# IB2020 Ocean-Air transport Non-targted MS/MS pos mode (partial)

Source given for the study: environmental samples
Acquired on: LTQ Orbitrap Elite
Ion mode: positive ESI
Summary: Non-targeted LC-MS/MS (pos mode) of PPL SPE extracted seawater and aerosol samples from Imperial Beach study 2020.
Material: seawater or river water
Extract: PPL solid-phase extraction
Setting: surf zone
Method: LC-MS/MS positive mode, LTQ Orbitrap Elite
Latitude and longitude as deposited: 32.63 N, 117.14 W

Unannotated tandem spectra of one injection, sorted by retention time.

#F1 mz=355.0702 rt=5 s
ProductMz    Height
58.0155      4
68.8787      4
90.9460      6
91.0569      100
114.0729     10
228.2539     4
251.2813     4
268.9777     33
285.0085     63
286.9885     24
300.9931     4
303.0195     43
306.0316     4
355.0688     76

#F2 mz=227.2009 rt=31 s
ProductMz    Height
63.9048      2
64.0547      2
65.0455      1
69.0219      1
74.9929      1
89.0019      1
94.9049      2
100.1116     12
119.8841     2
209.0933     1
209.1645     14
211.8638     2
227.1995     100

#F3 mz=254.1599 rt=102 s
ProductMz    Height
151.0497     58
168.1377     17
190.0865     11
194.0821     10
194.1183     13
208.0609     16
208.0954     18
209.1017     10
218.0444     9
236.0554     49
236.0907     100
236.1251     20
236.1632     40
237.1244     9

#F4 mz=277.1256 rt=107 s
ProductMz    Height
259.1145     63
277.1248     100

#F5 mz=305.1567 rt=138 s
ProductMz    Height
97.0046      1
111.0201     2
144.0762     1
195.0779     2
209.0932     1
259.1100     1
259.1437     11
261.1242     1
263.1026     1
277.1174     1
287.0643     1
287.1010     3
287.1373     2
305.1526     100

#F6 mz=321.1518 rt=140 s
ProductMz    Height
303.1407     82
304.1441     9
321.1508     100

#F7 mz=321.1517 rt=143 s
ProductMz    Height
303.1407     83
304.1441     9
321.1508     100

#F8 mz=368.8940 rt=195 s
ProductMz    Height
56.9783      80
72.0576      87
95.0761      88
125.9875     85
140.8382     96
204.8010     91
289.8656     90
310.2283     100

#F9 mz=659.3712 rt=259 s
ProductMz    Height
658.3671     87
659.3695     100

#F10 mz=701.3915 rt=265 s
ProductMz    Height
701.3898     100

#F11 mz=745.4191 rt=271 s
ProductMz    Height
745.4163     100

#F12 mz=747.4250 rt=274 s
ProductMz    Height
746.4201     100
746.5335     4
746.5866     3
747.4225     88
747.5355     3
747.5902     3

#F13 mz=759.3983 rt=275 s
ProductMz    Height
275.1106     1
319.1355     1
363.1613     1
407.1870     1
451.2134     1
701.3907     1
759.3959     100

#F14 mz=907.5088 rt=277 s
ProductMz    Height
907.5046     100
907.6569     4
907.7264     3

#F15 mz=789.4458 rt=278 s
ProductMz    Height
789.4429     100

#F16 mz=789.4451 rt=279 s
ProductMz    Height
789.4425     100
789.5662     4
789.6243     3

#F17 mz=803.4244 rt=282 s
ProductMz    Height
319.1354     1
363.1606     1
407.1860     1
451.2120     1
745.4178     1
803.4212     100

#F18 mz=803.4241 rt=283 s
ProductMz    Height
89.0594      1
119.8845     1
133.0861     1
214.0376     1
349.1815     1
393.2073     2
407.1870     1
437.2333     1
481.2605     2
525.2789     1
715.3524     1
745.4042     2
746.4070     2
803.4222     100

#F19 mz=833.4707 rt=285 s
ProductMz    Height
833.4680     100
833.6025     3
833.6653     3

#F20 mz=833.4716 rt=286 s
ProductMz    Height
833.4687     100
833.6030     3
833.6658     3

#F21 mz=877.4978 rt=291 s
ProductMz    Height
877.4933     100
877.6367     4
877.7054     4

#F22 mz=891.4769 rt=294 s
ProductMz    Height
363.1602     1
407.1865     1
451.2130     1
481.2558     1
495.2392     1
539.2643     1
833.4587     1
891.4738     100

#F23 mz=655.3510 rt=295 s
ProductMz    Height
654.3345     2
655.3486     100

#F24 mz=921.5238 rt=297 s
ProductMz    Height
569.3035     1
921.5201     100

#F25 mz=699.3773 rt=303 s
ProductMz    Height
393.2059     1
699.3742     100

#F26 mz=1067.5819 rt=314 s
ProductMz    Height
325.0947     1
451.2112     2
477.2097     1
489.2356     1
495.2367     1
539.2651     2
590.9880     1
619.9414     1
640.8814     2
682.8782     1
735.8958     2
880.1448     1
890.0456     1
1067.5776    100

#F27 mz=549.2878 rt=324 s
ProductMz    Height
549.2866     100

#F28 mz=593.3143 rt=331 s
ProductMz    Height
593.3122     100

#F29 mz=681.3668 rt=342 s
ProductMz    Height
681.3643     100

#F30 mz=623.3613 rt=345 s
ProductMz    Height
623.3593     100

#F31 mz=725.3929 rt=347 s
ProductMz    Height
725.3896     100

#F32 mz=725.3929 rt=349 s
ProductMz    Height
725.3902     100

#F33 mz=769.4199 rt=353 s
ProductMz    Height
769.4166     100
769.5376     4
769.5900     3

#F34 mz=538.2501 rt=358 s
ProductMz    Height
156.1379     100
157.1413     20
227.2113     3
238.1796     6
239.1832     2
325.2708     3
392.3262     19
393.3306     16
410.3367     42
411.3398     37
538.2479     9

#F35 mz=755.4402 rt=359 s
ProductMz    Height
89.0596      1
133.0862     1
194.7749     1
224.1265     1
272.2954     1
349.1806     1
351.4176     1
393.2107     1
431.1890     1
437.2350     1
468.1939     1
569.9777     1
645.4604     1
755.4365     100

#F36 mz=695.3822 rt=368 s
ProductMz    Height
695.3798     100
695.5295     3

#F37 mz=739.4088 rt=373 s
ProductMz    Height
739.4060     100
739.5172     3
739.5690     3

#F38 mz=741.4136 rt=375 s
ProductMz    Height
740.4092     70
740.5208     2
740.5743     3
741.4124     100
741.5254     3
741.5777     4

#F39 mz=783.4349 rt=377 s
ProductMz    Height
783.4325     100
783.5579     3
783.6119     3

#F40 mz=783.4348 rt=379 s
ProductMz    Height
783.4323     100
783.5573     3
783.6118     3

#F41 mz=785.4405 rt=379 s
ProductMz    Height
61.0915      1
84.1153      1
152.0224     1
170.8401     1
278.9508     1
279.1929     1
319.1408     1
328.3388     1
347.3437     1
368.4203     1
437.2321     1
572.1633     1
714.1923     1
785.4423     100

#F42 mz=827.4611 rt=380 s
ProductMz    Height
827.4580     100
827.5958     3
827.6521     3

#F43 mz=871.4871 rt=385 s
ProductMz    Height
871.4834     100
871.6921     3

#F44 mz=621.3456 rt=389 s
ProductMz    Height
621.3436     100

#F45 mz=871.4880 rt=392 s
ProductMz    Height
206.4826     2
871.4836     100

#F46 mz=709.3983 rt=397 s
ProductMz    Height
709.3957     100
709.5500     3

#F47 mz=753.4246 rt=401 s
ProductMz    Height
753.4216     100
753.5421     3
753.5902     3

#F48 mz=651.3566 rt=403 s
ProductMz    Height
651.3915     100
651.5264     3

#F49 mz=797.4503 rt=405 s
ProductMz    Height
595.3253     1
797.4479     100

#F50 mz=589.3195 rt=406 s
ProductMz    Height
589.3177     100

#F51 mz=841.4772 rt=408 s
ProductMz    Height
840.4363     3
841.4739     100

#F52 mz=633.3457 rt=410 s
ProductMz    Height
89.0590      1
133.0850     1
633.3433     100

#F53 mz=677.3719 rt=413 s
ProductMz    Height
89.0594      1
133.0857     1
184.0736     1
671.6092     1
677.3690     100

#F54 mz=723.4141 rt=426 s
ProductMz    Height
723.4107     100

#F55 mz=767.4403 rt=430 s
ProductMz    Height
767.4366     100
767.6105     3

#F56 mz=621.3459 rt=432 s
ProductMz    Height
621.3425     100

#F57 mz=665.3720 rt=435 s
ProductMz    Height
665.3689     100

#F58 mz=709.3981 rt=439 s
ProductMz    Height
184.0725     1
321.2374     1
709.3949     100

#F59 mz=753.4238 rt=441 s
ProductMz    Height
753.4214     100

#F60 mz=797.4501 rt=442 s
ProductMz    Height
797.4475     100
797.5749     3
797.6313     3

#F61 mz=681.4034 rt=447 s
ProductMz    Height
681.4006     100

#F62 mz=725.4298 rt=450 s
ProductMz    Height
725.4268     100

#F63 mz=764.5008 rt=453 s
ProductMz    Height
55.9100      5
71.0697      5
199.1326     100
213.1481     18
225.1470     9
263.1155     6
303.1633     5
360.1659     5
396.4444     5
445.0929     5
529.8187     5
602.2305     9
612.9208     5
757.5504     5

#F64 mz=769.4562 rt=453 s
ProductMz    Height
93.0240      1
112.9801     1
113.0777     1
148.8468     1
156.9908     1
157.8679     1
182.8347     1
213.1114     1
264.8429     1
319.8365     1
393.2072     1
553.1587     1
769.4528     100

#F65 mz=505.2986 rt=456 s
ProductMz    Height
504.2766     26
505.2952     100

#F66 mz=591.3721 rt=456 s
ProductMz    Height
89.0589      1
591.3721     100

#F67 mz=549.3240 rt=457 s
ProductMz    Height
548.3529     13
549.3227     100

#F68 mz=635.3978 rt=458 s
ProductMz    Height
635.3960     100

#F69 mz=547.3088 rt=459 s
ProductMz    Height
547.3039     100

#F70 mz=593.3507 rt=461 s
ProductMz    Height
592.3332     58
593.3457     100

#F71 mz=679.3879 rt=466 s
ProductMz    Height
463.2504     1
679.3851     100

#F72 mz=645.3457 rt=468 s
ProductMz    Height
645.3434     100

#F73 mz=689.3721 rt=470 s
ProductMz    Height
689.3691     100

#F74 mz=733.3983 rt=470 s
ProductMz    Height
545.2942     1
733.3951     100

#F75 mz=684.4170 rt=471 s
ProductMz    Height
89.0594      5
133.0858     4
197.1165     5
201.1118     30
215.1274     100
225.1840     3
229.1431     34
241.1436     3
245.1385     5
259.1534     17
273.1685     4
289.1635     4
303.1794     11
347.2065     3

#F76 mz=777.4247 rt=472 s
ProductMz    Height
589.3129     1
777.4210     100

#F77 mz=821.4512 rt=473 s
ProductMz    Height
127.1215     1
821.4460     100

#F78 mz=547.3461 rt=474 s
ProductMz    Height
546.3314     42
547.3459     100

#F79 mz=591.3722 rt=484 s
ProductMz    Height
184.0727     1
591.3698     100

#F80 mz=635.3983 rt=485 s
ProductMz    Height
104.1065     1
133.0849     1
184.0727     1
319.2253     1
635.3949     100

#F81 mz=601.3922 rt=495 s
ProductMz    Height
601.3896     100

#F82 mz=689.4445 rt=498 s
ProductMz    Height
171.1377     1
689.4420     100

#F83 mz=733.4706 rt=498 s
ProductMz    Height
733.4674     100
733.5797     3
733.6302     3

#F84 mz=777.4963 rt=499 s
ProductMz    Height
777.4939     100
777.6154     4
777.6713     3

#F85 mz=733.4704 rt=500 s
ProductMz    Height
89.0594      1
133.0855     1
171.1372     6
172.1411     1
733.4675     100

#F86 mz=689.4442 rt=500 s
ProductMz    Height
689.4420     100

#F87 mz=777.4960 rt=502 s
ProductMz    Height
777.4935     100

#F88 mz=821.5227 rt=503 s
ProductMz    Height
821.5196     100
821.6502     3
821.7123     3

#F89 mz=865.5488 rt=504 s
ProductMz    Height
865.5458     100

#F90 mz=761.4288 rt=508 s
ProductMz    Height
761.4255     100

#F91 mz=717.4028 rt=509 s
ProductMz    Height
717.3999     100
